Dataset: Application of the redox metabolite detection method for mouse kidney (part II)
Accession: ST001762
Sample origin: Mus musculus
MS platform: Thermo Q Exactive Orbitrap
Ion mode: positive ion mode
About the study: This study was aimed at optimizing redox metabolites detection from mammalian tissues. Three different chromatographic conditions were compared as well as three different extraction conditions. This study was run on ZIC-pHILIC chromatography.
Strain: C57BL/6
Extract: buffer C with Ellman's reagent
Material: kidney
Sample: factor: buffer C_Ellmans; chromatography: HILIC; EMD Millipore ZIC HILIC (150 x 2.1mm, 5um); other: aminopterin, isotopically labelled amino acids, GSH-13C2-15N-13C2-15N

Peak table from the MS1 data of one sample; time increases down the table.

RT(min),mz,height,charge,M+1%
4.65,351.010,2.3e5,-,-
4.65,164.037,1.5e5,-,-
4.65,115.086,1.2e5,-,-
4.65,168.032,1.2e5,-,-
4.65,330.191,9.9e4,-,-
4.65,183.078,8.2e4,-,-
4.67,382.034,8.0e5,1,15
4.67,182.030,6.1e5,-,-
4.67,218.134,3.3e5,-,-
4.67,114.070,2.6e5,-,-
4.67,250.111,2.2e5,-,-
4.67,242.222,1.7e5,-,-
4.67,207.159,1.5e5,-,-
4.67,86.060,1.3e5,-,-
4.67,151.112,7.8e4,-,-
4.70,114.063,2.2e5,-,-
4.70,218.149,1.7e5,-,-
4.70,200.092,9.3e4,-,-
4.70,544.340,8.6e4,-,-
4.70,438.379,8.0e4,-,-
4.72,245.149,2.5e5,-,-
4.72,285.200,1.1e5,-,-
4.72,86.071,1.1e5,-,-
4.72,171.100,1.0e5,-,-
4.74,227.125,6.0e5,-,-
4.74,115.063,4.4e5,-,-
4.74,129.066,8.0e4,-,-
4.74,386.989,8.0e4,-,-
4.77,85.028,1.3e5,-,-
4.79,146.081,2.5e5,-,-
4.79,156.065,2.2e5,-,-
4.79,665.289,1.8e5,-,-
4.79,339.141,1.5e5,-,-
4.79,136.048,1.5e5,-,-
4.79,209.154,1.2e5,-,-
4.79,155.107,1.2e5,-,-
4.79,383.148,9.5e4,-,-
4.79,602.013,8.9e4,-,-
4.82,129.104,1.1e6,-,-
4.82,146.117,8.7e5,-,-
4.82,285.155,4.3e5,-,-
4.82,457.221,3.9e5,1,34
4.82,434.145,2.0e5,-,-
4.82,340.394,1.6e5,-,-
4.82,267.134,9.8e4,-,-
4.82,782.961,9.7e4,-,-
4.82,576.410,9.4e4,-,-
4.84,226.082,1.2e6,1,14
4.84,166.078,3.7e5,-,-
4.84,369.428,2.2e5,-,-
4.84,344.207,2.1e5,-,-
4.84,215.139,1.9e5,-,-
4.84,158.110,1.8e5,-,-
4.84,132.065,1.6e5,-,-
4.84,392.288,1.5e5,-,-
4.84,174.076,1.3e5,-,-
4.84,166.143,1.3e5,-,-
4.84,317.149,1.2e5,-,-
4.84,313.143,1.2e5,-,-
4.84,158.123,1.1e5,-,-
4.84,281.099,9.8e4,-,-
4.84,251.000,9.8e4,-,-
4.84,408.971,9.4e4,-,-
4.84,294.227,8.7e4,-,-
4.84,804.943,8.0e4,-,-
4.87,318.191,7.6e5,1,18
4.87,438.093,6.4e5,1,22
4.87,836.916,5.4e5,-,-
4.87,149.060,4.6e5,-,-
4.87,544.457,4.4e5,1,36
4.87,267.058,1.9e5,-,-
4.87,283.129,1.8e5,-,-
4.87,454.067,1.7e5,-,-
4.87,519.114,1.6e5,-,-
4.87,349.050,1.4e5,-,-
4.87,242.158,1.4e5,-,-
4.87,236.113,1.3e5,-,-
4.87,240.142,1.2e5,-,-
4.87,285.144,1.1e5,-,-
4.87,731.606,9.1e4,-,-
4.87,497.132,9.0e4,-,-
4.87,233.915,8.4e4,-,-
4.89,298.114,1.1e6,-,-
4.89,125.071,3.7e5,-,-
4.89,131.049,3.5e5,-,-
4.89,379.238,3.3e5,-,-
4.89,255.116,2.0e5,-,-
4.89,415.144,1.8e5,-,-
4.89,272.149,1.7e5,-,-
4.89,685.013,1.7e5,-,-
4.89,302.171,1.7e5,-,-
4.89,630.049,1.6e5,-,-
4.89,317.207,1.5e5,-,-
4.89,193.083,1.3e5,-,-
4.89,436.180,9.5e4,-,-
4.89,350.326,8.9e4,-,-
4.91,129.105,1.3e6,-,-
4.91,181.053,5.6e5,-,-
4.91,103.054,4.3e5,-,-
4.91,175.111,3.9e5,-,-
4.91,319.020,2.6e5,-,-
4.91,339.027,2.0e5,-,-
4.91,158.112,1.8e5,-,-
4.91,187.108,1.2e5,-,-
4.91,77.038,1.2e5,-,-
4.91,91.054,1.0e5,-,-
4.91,128.101,9.2e4,-,-
4.91,206.066,9.0e4,-,-
4.91,449.010,8.8e4,-,-
4.91,121.078,8.0e4,-,-
4.94,241.154,1.0e6,-,-
4.94,308.117,6.6e5,2,40
4.94,562.059,3.5e5,1,29
4.94,167.083,2.6e5,-,-
4.94,663.031,1.7e5,-,-
4.94,120.076,1.2e5,-,-
4.94,301.049,1.0e5,-,-
4.94,437.345,9.7e4,-,-
4.96,205.097,6.8e5,-,-
4.96,143.081,5.3e5,-,-
4.96,144.065,2.0e5,-,-
4.96,299.118,1.6e5,-,-
4.96,103.956,1.2e5,-,-
4.96,107.049,1.2e5,-,-
4.96,901.803,9.2e4,-,-
4.96,141.091,8.7e4,-,-
4.99,420.332,9.1e5,-,-
4.99,366.131,8.0e5,1,16
4.99,289.175,6.5e5,-,-
4.99,104.071,6.0e5,-,-
4.99,208.100,4.8e5,-,-
4.99,371.032,3.2e5,-,-
4.99,255.145,3.1e5,-,-
4.99,331.002,2.9e5,-,-
4.99,194.085,2.8e5,-,-
4.99,277.199,2.0e5,-,-
4.99,360.069,1.8e5,-,-
4.99,572.488,1.6e5,-,-
4.99,290.123,1.1e5,-,-
4.99,242.113,9.2e4,-,-
5.01,249.101,3.5e5,-,-
5.01,301.139,3.1e5,-,-
5.01,138.102,1.9e5,-,-
5.01,380.241,8.3e4,-,-
5.04,137.040,6.8e5,-,-
5.04,234.077,1.3e5,-,-
5.04,416.373,1.0e5,-,-
5.04,203.183,9.7e4,-,-
5.04,289.040,8.2e4,-,-
5.06,137.039,1.1e6,-,-
5.06,148.060,8.4e5,-,-
5.06,146.980,5.1e5,-,-
5.06,193.101,4.4e5,-,-
5.06,391.284,4.1e5,-,-
5.06,312.152,3.9e5,-,-
5.06,339.264,3.2e5,1,31
5.06,330.059,2.9e5,-,-
5.06,338.035,2.9e5,-,-
5.06,517.429,2.3e5,-,-
5.06,221.059,2.1e5,-,-
5.06,120.066,1.9e5,-,-
5.06,838.913,1.6e5,-,-
5.06,279.029,1.2e5,-,-
5.06,282.221,1.2e5,-,-
5.06,250.051,1.1e5,-,-
5.06,290.179,9.7e4,-,-
5.06,162.099,9.6e4,-,-
5.08,223.034,5.2e5,-,-
5.08,254.125,3.6e5,-,-
5.08,205.133,2.6e5,-,-
5.08,436.342,2.6e5,-,-
5.08,247.092,1.5e5,-,-
5.08,172.169,1.0e5,-,-
5.08,239.149,9.2e4,-,-
5.11,171.113,7.7e5,-,-
5.11,284.197,7.5e5,-,-
5.11,202.180,6.4e5,-,-
5.11,303.191,2.8e5,-,-
5.11,464.374,2.1e5,-,-
5.11,200.164,2.0e5,-,-
5.11,97.991,1.3e5,-,-
5.11,114.055,1.2e5,-,-
5.11,278.117,1.2e5,-,-
5.11,330.008,1.2e5,-,-
5.11,866.194,1.2e5,-,-
5.11,432.106,1.1e5,-,-
5.11,252.159,1.0e5,-,-
5.11,239.008,9.1e4,-,-
5.11,126.066,8.9e4,-,-
5.13,240.109,6.3e5,-,-
5.13,139.098,3.6e5,-,-
5.13,119.035,3.3e5,-,-
5.13,555.000,2.5e5,-,-
5.13,98.984,1.6e5,-,-
5.13,475.953,8.7e4,-,-
5.13,294.227,8.7e4,-,-
5.13,482.405,8.1e4,-,-
5.16,201.087,7.5e5,-,-
5.16,130.123,6.6e5,-,-
5.16,247.129,4.9e5,-,-
